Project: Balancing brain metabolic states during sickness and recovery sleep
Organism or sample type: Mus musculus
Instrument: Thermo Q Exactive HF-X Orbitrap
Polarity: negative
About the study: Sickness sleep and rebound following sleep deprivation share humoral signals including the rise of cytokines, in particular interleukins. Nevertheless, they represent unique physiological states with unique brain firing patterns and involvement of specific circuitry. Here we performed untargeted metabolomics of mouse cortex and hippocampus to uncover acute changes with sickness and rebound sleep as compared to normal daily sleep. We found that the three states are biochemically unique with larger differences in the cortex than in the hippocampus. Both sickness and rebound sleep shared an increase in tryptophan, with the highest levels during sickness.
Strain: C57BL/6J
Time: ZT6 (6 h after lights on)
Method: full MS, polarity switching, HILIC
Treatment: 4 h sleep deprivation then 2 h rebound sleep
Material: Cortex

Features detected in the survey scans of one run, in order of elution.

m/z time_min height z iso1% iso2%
163.0625 4.52 4.3e5 - - -
171.1390 4.54 1.7e6 - - -
94.9900 4.54 2.9e5 - - -
93.0345 4.56 4.2e6 - - -
138.0195 4.56 3.9e6 - - -
85.0295 4.56 3.1e6 - - -
69.0345 4.56 2.0e6 1 5 -
126.9871 4.56 1.6e6 - - -
278.1292 4.56 1.6e6 1 16 42
239.0400 4.56 1.2e6 - - -
174.0407 4.56 1.1e6 - - -
171.0429 4.56 5.3e5 - - -
354.1399 4.56 3.9e5 - - -
238.0436 4.56 3.4e5 - - -
143.1076 4.58 3.7e6 - - -
281.2485 4.58 2.7e6 1 21 -
129.0920 4.58 2.7e6 - - -
135.0536 4.58 1.4e6 1 6 -
132.0566 4.58 1.3e6 - - -
91.0301 4.58 1.2e6 - - -
120.0566 4.58 9.2e5 - - -
71.0138 4.58 8.8e5 - - -
269.2486 4.58 7.8e5 - - -
145.0519 4.58 7.3e5 - - -
136.0515 4.58 6.9e5 - - -
163.0626 4.58 6.7e5 - - -
161.0626 4.58 6.7e5 - - -
130.0409 4.58 6.7e5 - - -
181.0717 4.58 6.3e5 - - -
177.0224 4.58 6.0e5 - - -
423.1851 4.58 5.9e5 - - -
105.0457 4.58 5.2e5 - - -
271.1398 4.58 4.9e5 - - -
171.0678 4.58 4.9e5 - - -
96.9773 4.58 4.6e5 - - -
131.0362 4.58 4.5e5 - - -
147.0675 4.58 4.2e5 - - -
118.0410 4.58 4.0e5 - - -
150.0672 4.58 3.8e5 - - -
422.1888 4.58 3.3e5 - - -
